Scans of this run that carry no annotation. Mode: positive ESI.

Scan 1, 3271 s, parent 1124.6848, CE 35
{994.5801 : 7 / 995.6296 : 7 / 1037.6891 : 4 / 1038.6733 : 3 / 1065.6157 : 100 / 1066.6245 : 89 / 1095.6489 : 4 / 1096.7521 : 4 / 1105.6879 : 21 / 1106.6941 : 22}

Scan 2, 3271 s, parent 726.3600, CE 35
{335.3318 : 10 / 367.1334 : 14 / 419.0739 : 18 / 609.0892 : 100 / 609.7101 : 10 / 613.6155 : 49 / 614.6381 : 19 / 679.4776 : 15 / 707.3827 : 14 / 708.3714 : 9}

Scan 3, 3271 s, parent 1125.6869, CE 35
{995.6140 : 7 / 996.5865 : 8 / 1039.7216 : 4 / 1066.0605 : 20 / 1066.7070 : 100 / 1067.6576 : 100 / 1096.6671 : 4 / 1097.7645 : 4 / 1106.6292 : 25 / 1107.6903 : 26}

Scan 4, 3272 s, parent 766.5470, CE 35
{335.3418 : 9 / 463.3477 : 5 / 540.3379 : 11 / 541.2320 : 6 / 569.4687 : 11 / 587.4592 : 100 / 626.6586 : 10 / 656.0276 : 12 / 663.6152 : 6 / 749.2661 : 5}

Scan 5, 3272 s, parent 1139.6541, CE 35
{1010.6097 : 3 / 1053.6270 : 3 / 1081.6288 : 100 / 1111.7113 : 3 / 1121.6300 : 37}

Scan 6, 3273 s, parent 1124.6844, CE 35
{864.5416 : 2 / 994.6201 : 6 / 995.7045 : 7 / 1038.7517 : 5 / 1065.6975 : 70 / 1066.6569 : 100 / 1095.6138 : 2 / 1096.6954 : 4 / 1105.7268 : 16 / 1106.7001 : 27}

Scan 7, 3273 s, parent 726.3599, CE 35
{475.5664 : 11 / 506.3666 : 15 / 557.3450 : 16 / 609.2578 : 100 / 613.1690 : 24 / 613.7945 : 14 / 614.5209 : 18 / 679.2783 : 17 / 695.4998 : 12 / 707.3881 : 20}

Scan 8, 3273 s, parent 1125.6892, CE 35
{995.5948 : 6 / 996.6965 : 4 / 1038.7620 : 4 / 1066.6138 : 100 / 1067.6541 : 66 / 1096.5952 : 4 / 1106.5967 : 23 / 1107.6525 : 16}

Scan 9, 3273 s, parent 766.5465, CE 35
{541.4290 : 23 / 569.4814 : 21 / 587.3855 : 100 / 637.3109 : 7 / 653.5153 : 16 / 654.5901 : 18 / 655.4064 : 8 / 656.4075 : 12 / 706.1967 : 8 / 738.2204 : 11}

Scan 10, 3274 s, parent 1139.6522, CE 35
{1010.6644 : 4 / 1053.5006 : 3 / 1081.5884 : 100 / 1111.7363 : 2 / 1120.9954 : 3 / 1121.6692 : 35}

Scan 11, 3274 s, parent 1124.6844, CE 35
{994.6633 : 6 / 995.6597 : 7 / 1037.6885 : 3 / 1038.6812 : 3 / 1065.6635 : 68 / 1066.6171 : 100 / 1095.6863 : 3 / 1096.6414 : 4 / 1105.7755 : 18 / 1106.6793 : 23}

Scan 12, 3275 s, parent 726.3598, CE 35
{320.2061 : 10 / 399.0375 : 7 / 427.0041 : 8 / 596.9089 : 10 / 609.1813 : 100 / 613.4477 : 17 / 614.5115 : 24 / 639.2335 : 7 / 707.5549 : 20 / 708.4561 : 20}

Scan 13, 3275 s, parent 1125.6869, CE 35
{995.7632 : 6 / 996.7316 : 6 / 1038.5317 : 4 / 1039.5742 : 4 / 1066.1536 : 18 / 1066.8892 : 100 / 1067.7178 : 83 / 1097.7402 : 4 / 1106.7111 : 19 / 1107.6938 : 30}

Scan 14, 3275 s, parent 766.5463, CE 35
{547.2159 : 7 / 569.5414 : 18 / 587.3476 : 100 / 653.3270 : 7 / 654.5666 : 12 / 656.3937 : 8 / 681.1459 : 7 / 730.6863 : 8 / 731.4818 : 8 / 748.4570 : 13}

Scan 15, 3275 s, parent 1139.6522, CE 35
{1010.5867 : 4 / 1053.6057 : 3 / 1080.9885 : 12 / 1081.6273 : 100 / 1111.7130 : 4 / 1120.9414 : 2 / 1121.6382 : 41}

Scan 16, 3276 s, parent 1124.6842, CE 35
{994.6382 : 4 / 995.6667 : 8 / 1037.7761 : 2 / 1038.7012 : 4 / 1065.6653 : 47 / 1066.6276 : 100 / 1095.7767 : 3 / 1096.8109 : 5 / 1105.8339 : 11 / 1106.7010 : 21}

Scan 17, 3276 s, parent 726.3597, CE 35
{587.5119 : 20 / 597.3026 : 38 / 608.3525 : 20 / 609.1684 : 100 / 610.3657 : 14 / 614.6755 : 23 / 651.5539 : 24 / 677.5031 : 15 / 680.4998 : 22 / 707.4275 : 35}

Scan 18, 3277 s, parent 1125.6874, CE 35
{995.6799 : 5 / 996.6499 : 6 / 1038.7014 : 3 / 1039.6506 : 4 / 1065.9423 : 7 / 1066.6649 : 70 / 1067.6277 : 100 / 1097.6824 : 3 / 1106.6753 : 17 / 1107.6697 : 27}

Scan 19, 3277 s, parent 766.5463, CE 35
{335.3027 : 8 / 587.5024 : 100 / 649.4408 : 11 / 654.5141 : 10 / 655.8674 : 10 / 656.4766 : 8 / 681.4322 : 7 / 713.1447 : 8 / 731.3287 : 8 / 748.5668 : 18}

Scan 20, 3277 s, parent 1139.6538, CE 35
{1010.5107 : 5 / 1053.6196 : 3 / 1081.5862 : 100 / 1111.7112 : 2 / 1121.5428 : 38}

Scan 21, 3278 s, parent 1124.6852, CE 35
{863.6978 : 2 / 994.5669 : 4 / 995.5682 : 6 / 1038.6252 : 4 / 1065.6349 : 56 / 1066.6250 : 100 / 1095.6447 : 3 / 1096.7882 : 4 / 1105.6267 : 13 / 1106.6104 : 24}

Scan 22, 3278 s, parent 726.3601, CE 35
{409.1565 : 8 / 441.3953 : 8 / 464.3677 : 9 / 582.4627 : 8 / 609.3182 : 100 / 613.1977 : 16 / 627.7521 : 9 / 679.2989 : 12 / 681.0895 : 11 / 694.2044 : 8}

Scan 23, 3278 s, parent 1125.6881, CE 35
{995.6807 : 8 / 996.5990 : 5 / 1038.4996 : 3 / 1039.5674 : 4 / 1066.5643 : 100 / 1067.6479 : 74 / 1096.6460 : 5 / 1097.7234 : 3 / 1106.6421 : 24 / 1107.7583 : 22}

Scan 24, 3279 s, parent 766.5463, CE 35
{308.9583 : 6 / 569.3589 : 14 / 587.5178 : 100 / 588.4286 : 6 / 634.3523 : 6 / 653.8787 : 8 / 654.6464 : 7 / 655.8462 : 12 / 731.3691 : 14 / 749.4429 : 6}

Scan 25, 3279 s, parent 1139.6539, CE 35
{1010.6393 : 3 / 1053.5684 : 3 / 1081.0851 : 16 / 1081.6995 : 100 / 1111.6276 : 4 / 1121.6406 : 44}

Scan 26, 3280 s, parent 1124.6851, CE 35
{994.6066 : 7 / 995.6458 : 6 / 1037.6304 : 4 / 1038.6804 : 4 / 1065.6876 : 100 / 1066.6257 : 90 / 1095.6694 : 4 / 1096.6804 : 4 / 1105.7134 : 24 / 1106.6726 : 24}

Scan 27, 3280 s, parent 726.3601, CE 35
{311.1779 : 12 / 363.1110 : 34 / 389.4543 : 13 / 563.7053 : 12 / 608.2833 : 28 / 609.3046 : 100 / 613.3218 : 59 / 614.1564 : 19 / 680.3564 : 13 / 690.7192 : 14}

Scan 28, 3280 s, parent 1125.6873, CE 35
{995.6158 : 8 / 996.6586 : 6 / 1038.5914 : 4 / 1066.0745 : 21 / 1066.6903 : 100 / 1067.6443 : 86 / 1096.6372 : 4 / 1097.6514 : 4 / 1106.6482 : 27 / 1107.6589 : 23}

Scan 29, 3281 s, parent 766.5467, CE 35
{540.2585 : 11 / 541.2661 : 9 / 569.4611 : 12 / 587.4893 : 100 / 649.4017 : 9 / 653.5971 : 9 / 654.7557 : 15 / 656.5620 : 13 / 720.0324 : 7 / 749.1769 : 10}

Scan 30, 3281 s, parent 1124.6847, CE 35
{994.5945 : 6 / 995.7261 : 6 / 1037.6659 : 3 / 1038.7456 : 4 / 1065.6713 : 89 / 1066.6665 : 100 / 1095.6859 : 3 / 1096.6343 : 4 / 1105.6777 : 23 / 1106.6882 : 24}

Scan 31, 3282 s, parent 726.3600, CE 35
{340.0746 : 38 / 410.3276 : 20 / 417.1005 : 18 / 509.6614 : 19 / 609.4260 : 100 / 611.1519 : 57 / 613.2132 : 78 / 680.6819 : 25 / 707.6517 : 53 / 708.6006 : 26}

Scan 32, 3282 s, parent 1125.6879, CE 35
{995.6775 : 5 / 996.6843 : 7 / 1038.7522 : 3 / 1039.6725 : 4 / 1065.7621 : 8 / 1066.6875 : 88 / 1067.6597 : 100 / 1097.7859 : 4 / 1106.6658 : 20 / 1107.6968 : 30}

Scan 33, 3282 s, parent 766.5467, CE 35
{541.0302 : 11 / 548.0369 : 15 / 569.3973 : 26 / 586.9412 : 11 / 587.5754 : 100 / 626.4254 : 10 / 627.4944 : 15 / 654.5916 : 21 / 731.4867 : 29 / 738.5862 : 10}

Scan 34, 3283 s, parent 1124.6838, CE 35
{863.5189 : 2 / 994.5344 : 7 / 995.5750 : 8 / 1038.7184 : 3 / 1065.6583 : 70 / 1066.6653 : 100 / 1095.6741 : 2 / 1096.7266 : 4 / 1105.6542 : 15 / 1106.6416 : 24}

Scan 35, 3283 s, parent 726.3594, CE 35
{596.9551 : 31 / 609.2178 : 100 / 613.1475 : 99 / 660.7225 : 35 / 679.2256 : 36 / 683.8714 : 36 / 690.2086 : 27 / 694.0340 : 28 / 695.7817 : 46 / 707.3923 : 65}

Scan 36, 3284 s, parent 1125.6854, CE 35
{995.6582 : 8 / 996.6357 : 5 / 1038.7631 : 3 / 1066.0992 : 19 / 1066.7073 : 100 / 1067.6390 : 77 / 1096.6509 : 5 / 1097.7755 : 3 / 1106.6470 : 26 / 1107.6666 : 20}

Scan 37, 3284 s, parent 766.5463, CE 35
{337.0991 : 10 / 445.3049 : 7 / 540.1769 : 7 / 541.1375 : 9 / 587.5682 : 100 / 654.5139 : 23 / 656.0928 : 35 / 720.3660 : 13 / 731.3929 : 16 / 748.8881 : 12}

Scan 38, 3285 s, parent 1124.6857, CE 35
{994.6014 : 4 / 995.5822 : 8 / 1037.6068 : 2 / 1038.6530 : 4 / 1065.6405 : 44 / 1066.6328 : 100 / 1095.5725 : 2 / 1096.6279 : 3 / 1105.8236 : 11 / 1106.6757 : 22}

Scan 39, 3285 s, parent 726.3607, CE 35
{459.3431 : 12 / 470.3887 : 11 / 485.5662 : 15 / 608.7361 : 33 / 609.3504 : 100 / 613.4444 : 28 / 614.5305 : 15 / 632.4173 : 17 / 640.5400 : 11 / 695.2434 : 11}

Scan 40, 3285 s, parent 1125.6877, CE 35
{995.6666 : 5 / 996.7441 : 3 / 1038.6277 : 3 / 1066.6558 : 100 / 1067.6455 : 43 / 1096.6326 : 4 / 1106.6927 : 24 / 1107.6497 : 11}

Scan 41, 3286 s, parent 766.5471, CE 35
{474.2111 : 13 / 519.2574 : 11 / 569.2878 : 39 / 587.3444 : 100 / 618.7009 : 11 / 654.4963 : 19 / 656.4547 : 27 / 674.4350 : 13 / 731.3959 : 17 / 739.4134 : 11}

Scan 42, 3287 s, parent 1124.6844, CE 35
{994.5597 : 6 / 995.6548 : 7 / 1037.7075 : 3 / 1038.6902 : 4 / 1065.6492 : 71 / 1066.6274 : 100 / 1095.5924 : 3 / 1096.6440 : 5 / 1105.7039 : 16 / 1106.6512 : 27}

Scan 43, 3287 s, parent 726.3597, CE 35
{328.2965 : 20 / 431.2127 : 8 / 465.5273 : 8 / 485.2659 : 7 / 608.3936 : 10 / 609.3448 : 100 / 613.5005 : 34 / 614.7529 : 18 / 707.3643 : 39 / 708.0184 : 8}

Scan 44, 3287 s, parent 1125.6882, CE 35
{995.6416 : 9 / 996.6787 : 4 / 1038.7803 : 3 / 1065.9724 : 15 / 1066.6672 : 100 / 1067.6556 : 65 / 1096.5948 : 4 / 1097.6777 : 3 / 1106.6392 : 25 / 1107.6733 : 17}

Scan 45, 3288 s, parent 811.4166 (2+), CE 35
{666.5424 : 8 / 679.7928 : 25 / 680.5084 : 31 / 722.7427 : 14 / 736.6421 : 100 / 737.5260 : 15 / 788.1836 : 19 / 793.5649 : 9 / 1164.5824 : 16 / 1165.5671 : 12}

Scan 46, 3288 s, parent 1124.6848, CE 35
{994.6514 : 7 / 995.6332 : 7 / 1037.7224 : 3 / 1038.7170 : 3 / 1065.6829 : 97 / 1066.6577 : 100 / 1095.5627 : 4 / 1096.7081 : 4 / 1105.6750 : 22 / 1106.6519 : 23}

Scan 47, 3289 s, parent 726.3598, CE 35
{469.2786 : 11 / 471.4944 : 8 / 485.4372 : 12 / 517.4669 : 9 / 540.3126 : 9 / 609.3659 : 100 / 612.9517 : 30 / 613.7573 : 14 / 628.6559 : 12 / 707.4377 : 8}

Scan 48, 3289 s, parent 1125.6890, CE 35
{864.4399 : 2 / 995.6309 : 6 / 996.7074 : 5 / 1038.7208 : 3 / 1039.7036 : 3 / 1066.6353 : 100 / 1067.6229 : 64 / 1096.6343 : 4 / 1106.6650 : 23 / 1107.6562 : 16}

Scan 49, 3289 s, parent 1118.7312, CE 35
{716.4525 : 29 / 749.4329 : 28 / 763.2922 : 31 / 876.3392 : 25 / 914.5393 : 37 / 986.0620 : 30 / 1008.6288 : 100 / 1075.5437 : 36 / 1089.7260 : 24 / 1091.7910 : 81}

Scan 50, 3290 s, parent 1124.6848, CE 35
{994.5680 : 8 / 995.6771 : 7 / 1037.6554 : 2 / 1038.6787 : 4 / 1065.6179 : 95 / 1066.6301 : 100 / 1095.5942 : 3 / 1105.6711 : 22 / 1106.6625 : 24}

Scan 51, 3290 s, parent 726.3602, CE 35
{377.1193 : 12 / 484.2859 : 13 / 515.6564 : 14 / 597.2924 : 24 / 609.2085 : 100 / 613.4962 : 27 / 614.2310 : 15 / 654.2612 : 13 / 706.4600 : 18 / 707.5335 : 23}

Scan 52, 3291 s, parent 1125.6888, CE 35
{995.7795 : 6 / 996.7642 : 5 / 1038.6946 : 3 / 1039.6353 : 3 / 1066.6476 : 100 / 1067.6532 : 97 / 1096.7365 : 3 / 1097.6514 : 4 / 1106.6858 : 21 / 1107.6919 : 27}

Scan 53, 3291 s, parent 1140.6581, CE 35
{1010.7283 : 4 / 1011.7035 : 4 / 1053.6021 : 3 / 1054.6307 : 3 / 1081.6246 : 84 / 1082.6296 : 100 / 1111.6481 : 2 / 1112.7114 : 3 / 1121.6460 : 30 / 1122.6174 : 37}

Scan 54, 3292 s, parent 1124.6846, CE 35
{864.6166 : 2 / 994.6117 : 5 / 995.6952 : 8 / 1037.5582 : 2 / 1038.5510 : 5 / 1065.6566 : 68 / 1066.6583 : 100 / 1096.7294 : 4 / 1105.7201 : 13 / 1106.6414 : 28}

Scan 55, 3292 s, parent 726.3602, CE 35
{359.8507 : 28 / 485.5030 : 21 / 594.5690 : 27 / 596.6078 : 46 / 597.5391 : 37 / 608.6481 : 100 / 609.4769 : 99 / 612.4096 : 31 / 613.5636 : 25 / 614.7426 : 30}

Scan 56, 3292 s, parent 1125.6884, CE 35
{995.6218 : 6 / 996.6968 : 4 / 1038.6824 : 4 / 1039.6838 : 3 / 1066.5764 : 100 / 1067.6431 : 62 / 1096.6167 : 4 / 1097.7388 : 2 / 1106.6180 : 24 / 1107.6667 : 18}

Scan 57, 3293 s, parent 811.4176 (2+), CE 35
{666.3904 : 12 / 679.8339 : 9 / 680.4800 : 44 / 722.8345 : 11 / 736.7236 : 100 / 737.4859 : 29 / 788.2814 : 18 / 794.0158 : 8 / 1164.5428 : 9 / 1165.5970 : 18}

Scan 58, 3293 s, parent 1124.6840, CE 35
{994.5608 : 8 / 995.6848 : 6 / 1037.6796 : 3 / 1038.6355 : 4 / 1065.6667 : 100 / 1066.6489 : 78 / 1095.6399 : 3 / 1096.7544 : 3 / 1105.6945 : 24 / 1106.6558 : 20}

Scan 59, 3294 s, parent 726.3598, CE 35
{372.0335 : 19 / 484.3509 : 24 / 495.4030 : 17 / 532.5747 : 16 / 608.4179 : 17 / 609.3769 : 100 / 612.6513 : 24 / 613.5036 : 26 / 627.3470 : 21 / 707.5308 : 56}

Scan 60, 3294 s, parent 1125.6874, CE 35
{995.6263 : 7 / 996.6652 : 7 / 1038.6648 : 5 / 1039.6304 : 4 / 1066.1548 : 19 / 1066.8594 : 100 / 1067.7247 : 79 / 1097.7423 : 4 / 1106.6871 : 24 / 1107.6976 : 26}

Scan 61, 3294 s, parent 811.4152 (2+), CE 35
{666.0407 : 18 / 679.7309 : 27 / 680.5046 : 48 / 722.4333 : 12 / 736.3472 : 47 / 737.0093 : 100 / 788.2595 : 25 / 794.0209 : 10 / 1164.5057 : 19 / 1165.5428 : 18}

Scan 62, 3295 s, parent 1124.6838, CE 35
{994.6030 : 7 / 995.6855 : 5 / 1037.5933 : 4 / 1038.7102 : 3 / 1065.6407 : 100 / 1066.6383 : 82 / 1095.6797 : 4 / 1096.6414 : 3 / 1105.6565 : 24 / 1106.6211 : 23}

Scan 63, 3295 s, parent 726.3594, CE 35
{399.4808 : 6 / 409.3806 : 8 / 515.4371 : 7 / 609.2042 : 100 / 613.4510 : 27 / 614.5191 : 22 / 658.2031 : 8 / 695.3705 : 9 / 707.4861 : 12 / 708.5471 : 18}

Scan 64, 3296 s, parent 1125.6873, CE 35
{995.6481 : 7 / 996.7253 : 4 / 1038.7290 : 3 / 1039.7172 : 3 / 1066.6389 : 100 / 1067.6594 : 62 / 1096.5985 : 3 / 1097.7458 : 2 / 1106.6732 : 23 / 1107.7010 : 15}

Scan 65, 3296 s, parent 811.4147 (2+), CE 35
{666.1149 : 12 / 679.7972 : 17 / 680.4783 : 42 / 722.8039 : 11 / 736.6970 : 100 / 737.4947 : 26 / 787.8296 : 8 / 788.6238 : 15 / 1164.5735 : 14 / 1165.5669 : 17}

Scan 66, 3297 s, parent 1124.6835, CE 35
{994.6233 : 7 / 995.6248 : 7 / 1037.7439 : 2 / 1038.7101 : 4 / 1065.6680 : 69 / 1066.6381 : 100 / 1095.5861 : 3 / 1096.7950 : 5 / 1105.7424 : 13 / 1106.6801 : 26}

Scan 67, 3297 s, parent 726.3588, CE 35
{474.9797 : 12 / 485.4449 : 17 / 545.4413 : 18 / 597.6912 : 12 / 608.5331 : 28 / 609.3763 : 100 / 613.5405 : 39 / 632.3256 : 13 / 698.0366 : 13 / 707.6238 : 23}

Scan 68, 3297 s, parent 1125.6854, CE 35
{995.6608 : 8 / 996.7087 : 7 / 1038.6099 : 4 / 1039.6228 : 4 / 1066.1456 : 27 / 1066.7485 : 100 / 1067.6667 : 96 / 1096.6235 : 4 / 1106.6681 : 25 / 1107.6917 : 25}

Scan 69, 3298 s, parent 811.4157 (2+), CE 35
{666.1550 : 14 / 680.1080 : 53 / 681.0040 : 13 / 723.2615 : 9 / 736.6789 : 100 / 737.4927 : 31 / 788.5905 : 16 / 793.8154 : 8 / 1164.5624 : 14 / 1165.6353 : 13}

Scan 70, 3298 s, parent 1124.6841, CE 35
{994.5876 : 8 / 995.6128 : 6 / 1037.7017 : 4 / 1038.6985 : 3 / 1065.6782 : 100 / 1066.6635 : 79 / 1095.5712 : 4 / 1096.5991 : 3 / 1105.6472 : 22 / 1106.6610 : 20}

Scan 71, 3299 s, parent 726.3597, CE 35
{465.8408 : 24 / 484.4083 : 22 / 485.2876 : 18 / 511.5109 : 18 / 545.4734 : 32 / 609.2065 : 100 / 613.5754 : 62 / 628.3441 : 34 / 690.8212 : 28 / 707.5397 : 99}

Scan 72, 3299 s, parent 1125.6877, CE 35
{995.6801 : 7 / 996.6198 : 5 / 1038.6827 : 3 / 1039.6698 : 4 / 1066.6453 : 100 / 1067.6304 : 77 / 1096.6962 : 4 / 1097.7422 : 3 / 1106.6267 : 22 / 1107.7864 : 21}

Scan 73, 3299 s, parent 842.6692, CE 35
{430.4583 : 2 / 613.5019 : 6 / 626.8766 : 4 / 659.3409 : 2 / 662.5249 : 7 / 680.3832 : 100 / 769.5137 : 3 / 806.5659 : 3 / 810.7419 : 2 / 824.5491 : 4}

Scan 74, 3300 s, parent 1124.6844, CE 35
{994.6221 : 8 / 995.6611 : 6 / 1037.6910 : 4 / 1038.6089 : 4 / 1065.6964 : 100 / 1066.6578 : 91 / 1095.6721 : 3 / 1096.7146 : 4 / 1105.6721 : 22 / 1106.6731 : 24}

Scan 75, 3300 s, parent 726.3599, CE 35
{389.2388 : 17 / 563.3566 : 20 / 608.4859 : 29 / 609.3164 : 42 / 612.4009 : 19 / 613.4062 : 74 / 639.6140 : 14 / 707.5302 : 100 / 708.3414 : 24 / 716.6819 : 16}

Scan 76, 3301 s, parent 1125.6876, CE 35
{995.7791 : 7 / 996.7351 : 4 / 1038.7097 : 4 / 1065.9966 : 14 / 1066.6885 : 100 / 1067.6581 : 88 / 1096.5825 : 3 / 1097.7490 : 4 / 1106.6143 : 26 / 1107.7576 : 24}

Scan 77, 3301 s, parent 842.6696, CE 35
{644.7470 : 4 / 662.5749 : 9 / 667.1603 : 2 / 680.3820 : 100 / 692.8460 : 2 / 711.3553 : 3 / 820.9511 : 2 / 824.2798 : 14}

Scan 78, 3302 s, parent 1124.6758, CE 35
{994.6394 : 6 / 995.6482 : 8 / 1037.6041 : 2 / 1038.6454 : 3 / 1065.6230 : 67 / 1066.6143 : 100 / 1095.5930 : 3 / 1096.6204 : 4 / 1105.6394 : 16 / 1106.6416 : 25}

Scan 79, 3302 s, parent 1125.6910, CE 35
{995.6116 : 6 / 996.7327 : 7 / 1039.8115 : 3 / 1065.9979 : 9 / 1066.8542 : 64 / 1067.6748 : 100 / 1096.5869 : 2 / 1097.7090 : 5 / 1106.6504 : 11 / 1107.6841 : 28}

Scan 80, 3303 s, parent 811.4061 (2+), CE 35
{666.6175 : 8 / 680.0532 : 42 / 681.0034 : 10 / 722.6458 : 12 / 736.6445 : 100 / 737.4830 : 12 / 787.7965 : 8 / 788.4880 : 13 / 1164.6179 : 16 / 1165.6140 : 9}

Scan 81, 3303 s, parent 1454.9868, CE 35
{609.0939 : 100 / 1147.7427 : 48 / 1204.8699 : 65 / 1340.5815 : 96 / 1420.4027 : 95}

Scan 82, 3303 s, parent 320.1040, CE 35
{195.1314 : 40 / 208.1637 : 80 / 247.2462 : 88 / 261.2151 : 65 / 289.2029 : 100 / 303.2671 : 69}

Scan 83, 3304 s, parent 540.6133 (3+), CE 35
{472.0565 : 23 / 476.5668 : 12 / 491.4326 : 21 / 512.4724 : 15 / 526.0270 : 39 / 583.5436 : 14 / 626.4822 : 15 / 714.4875 : 38 / 736.8447 : 100 / 1066.4868 : 17}

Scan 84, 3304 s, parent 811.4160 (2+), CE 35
{666.1848 : 12 / 680.1984 : 53 / 680.9079 : 12 / 723.2343 : 8 / 736.6983 : 100 / 737.4610 : 30 / 787.9496 : 9 / 788.5761 : 17 / 1164.5927 : 13 / 1165.5552 : 16}

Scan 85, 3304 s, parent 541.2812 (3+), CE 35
{482.2869 : 2 / 491.5826 : 12 / 498.0605 : 4 / 509.8153 : 6 / 525.8922 : 5 / 583.1423 : 3 / 680.2150 : 5 / 736.8374 : 100}

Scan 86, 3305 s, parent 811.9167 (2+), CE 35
{667.0039 : 12 / 680.5148 : 79 / 723.0717 : 26 / 736.7407 : 95 / 737.5211 : 100 / 788.8177 : 30 / 794.1436 : 17 / 1165.5869 : 25 / 1166.5767 : 19 / 1222.5938 : 11}

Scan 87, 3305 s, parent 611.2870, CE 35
{195.1601 : 14 / 366.2728 : 14 / 369.3019 : 12 / 397.2967 : 45 / 398.2645 : 100 / 399.3022 : 17 / 448.2562 : 40 / 449.2825 : 100 / 450.2394 : 19 / 578.2915 : 36}

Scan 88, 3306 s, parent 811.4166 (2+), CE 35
{666.1726 : 10 / 680.2834 : 45 / 681.0960 : 9 / 722.8287 : 15 / 736.9302 : 100 / 788.2557 : 12 / 793.5160 : 7 / 1164.6289 : 11 / 1165.6339 : 13 / 1222.6409 : 7}

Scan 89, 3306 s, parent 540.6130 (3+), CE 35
{308.2417 : 77 / 369.1379 : 25 / 396.1714 : 40 / 407.0685 : 22 / 409.5156 : 23 / 446.6767 : 47 / 482.2248 : 17 / 527.3688 : 100 / 549.4979 : 80 / 784.6234 : 13}

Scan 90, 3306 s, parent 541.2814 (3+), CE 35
{491.5535 : 17 / 497.9356 : 5 / 509.9245 : 10 / 526.1240 : 5 / 680.1401 : 5 / 736.7583 : 100 / 737.5192 : 10}

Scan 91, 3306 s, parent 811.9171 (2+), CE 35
{666.2419 : 10 / 680.2467 : 49 / 681.0359 : 17 / 722.8309 : 12 / 736.8605 : 100 / 737.5731 : 34 / 788.4977 : 24 / 793.7423 : 11 / 802.2468 : 8 / 1165.5723 : 18}

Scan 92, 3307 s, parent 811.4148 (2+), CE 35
{666.1140 : 13 / 679.8996 : 26 / 680.5560 : 25 / 722.6428 : 13 / 736.6013 : 100 / 737.5392 : 13 / 787.9095 : 10 / 788.5505 : 11 / 1164.5378 : 17 / 1165.5747 : 10}

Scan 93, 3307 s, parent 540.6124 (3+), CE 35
{349.2977 : 13 / 457.9650 : 9 / 476.3768 : 9 / 509.7972 : 6 / 511.4319 : 17 / 512.3997 : 13 / 571.6265 : 7 / 680.4128 : 23 / 736.7311 : 100 / 1203.5985 : 17}

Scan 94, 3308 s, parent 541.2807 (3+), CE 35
{491.4539 : 15 / 498.0298 : 3 / 509.8210 : 12 / 525.9728 : 9 / 680.2319 : 7 / 736.7203 : 100 / 737.4233 : 8}

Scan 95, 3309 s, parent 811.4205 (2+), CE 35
{666.1722 : 13 / 680.1165 : 45 / 680.9810 : 9 / 722.6470 : 11 / 736.6613 : 100 / 737.5114 : 17 / 788.1439 : 16 / 793.2537 : 8 / 1164.5470 : 15 / 1165.6030 : 12}

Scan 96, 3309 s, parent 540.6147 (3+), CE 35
{182.2057 : 5 / 489.4093 : 5 / 492.1862 : 5 / 512.1132 : 4 / 517.8959 : 11 / 526.0027 : 5 / 587.9810 : 6 / 679.8610 : 22 / 680.5034 : 9 / 736.5756 : 100}

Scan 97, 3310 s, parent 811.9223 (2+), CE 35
{666.2560 : 11 / 680.2817 : 46 / 681.0412 : 24 / 722.8313 : 12 / 736.7916 : 100 / 737.5289 : 45 / 788.3584 : 16 / 789.1412 : 12 / 793.6217 : 12 / 1165.6007 : 18}

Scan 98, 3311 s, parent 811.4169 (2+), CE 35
{665.8157 : 7 / 666.5060 : 9 / 680.1279 : 47 / 680.8812 : 7 / 722.6359 : 11 / 736.5620 : 100 / 737.4402 : 18 / 788.1464 : 19 / 1164.5682 : 16 / 1165.5811 : 10}

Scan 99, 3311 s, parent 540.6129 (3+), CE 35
{277.3367 : 47 / 339.3554 : 100 / 438.2115 : 64 / 472.7572 : 47 / 478.4557 : 42 / 480.8000 : 87 / 667.9759 : 83 / 680.7835 : 94 / 936.8096 : 36 / 1031.5032 : 33}

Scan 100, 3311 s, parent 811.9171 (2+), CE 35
{666.3232 : 14 / 680.2836 : 51 / 681.1194 : 16 / 723.1332 : 10 / 736.7890 : 100 / 737.5137 : 42 / 788.5326 : 22 / 794.0334 : 9 / 1164.5354 : 9 / 1165.5762 : 20}

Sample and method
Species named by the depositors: Brassica oleracea var. capitata
MS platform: LTQ-FT (Thermo Fisher Scientific)
Sample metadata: organism: Brassica oleracea var. capitata; tissue: leaf; cultivar: Teruyoshi
Study: Comparison of leaf metabolites among cabbage varieties
